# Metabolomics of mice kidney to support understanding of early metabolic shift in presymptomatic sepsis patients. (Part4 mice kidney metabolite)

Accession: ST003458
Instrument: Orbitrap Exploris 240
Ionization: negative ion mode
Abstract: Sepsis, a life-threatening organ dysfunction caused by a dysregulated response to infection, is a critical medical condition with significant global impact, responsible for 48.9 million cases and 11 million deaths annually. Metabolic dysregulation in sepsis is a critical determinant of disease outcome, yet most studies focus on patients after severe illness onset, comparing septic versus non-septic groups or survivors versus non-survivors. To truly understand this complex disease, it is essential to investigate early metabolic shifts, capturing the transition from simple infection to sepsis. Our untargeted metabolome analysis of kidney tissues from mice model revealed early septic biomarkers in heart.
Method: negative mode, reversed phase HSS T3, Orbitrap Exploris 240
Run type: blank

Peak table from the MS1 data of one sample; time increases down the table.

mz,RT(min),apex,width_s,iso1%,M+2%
410.812,8.47,4.4e4,21,-,-
554.720,8.47,3.8e4,28,-,-
288.936,8.47,3.7e4,28,-,-
244.884,8.47,3.5e4,24,-,-
251.938,8.47,3.1e4,24,-,-
248.922,8.47,2.8e4,10,-,-
324.908,8.47,2.7e4,9,-,-
439.888,8.48,7.3e4,77,-,-
486.787,8.48,5.0e4,68,-,-
300.953,8.48,4.0e4,30,-,-
215.862,8.48,2.8e4,10,-,-
401.123,8.49,8.2e4,3,-,-
476.831,8.49,5.2e4,74,-,-
187.904,8.49,4.6e4,72,-,-
143.932,8.49,4.1e4,69,-,-
218.860,8.49,3.1e4,5,-,-
117.913,8.49,3.0e4,17,-,-
387.287,8.50,5.8e4,3,-,-
602.792,8.50,5.7e4,59,-,-
582.881,8.50,5.4e4,71,-,-
297.827,8.50,4.1e4,37,-,-
489.826,8.50,4.0e4,5,-,-
611.717,8.50,3.5e4,11,-,-
306.908,8.50,3.3e4,18,-,-
220.896,8.50,3.2e4,17,-,-
517.968,8.51,7.3e4,3,-,-
144.910,8.51,4.4e4,32,-,-
195.874,8.51,3.5e4,19,-,-
622.760,8.51,3.5e4,32,-,-
257.906,8.51,2.0e4,6,-,-
247.902,8.53,9.0e4,56,-,-
466.816,8.53,5.2e4,63,-,-
550.799,8.53,3.3e4,25,-,-
136.902,8.54,7.2e4,27,-,-
212.921,8.54,4.6e4,18,-,-
301.815,8.54,3.7e4,22,-,-
227.901,8.54,3.0e4,16,-,-
189.858,8.54,2.8e4,7,-,-
446.906,8.55,8.0e4,78,-,-
433.128,8.55,6.1e4,5,-,-
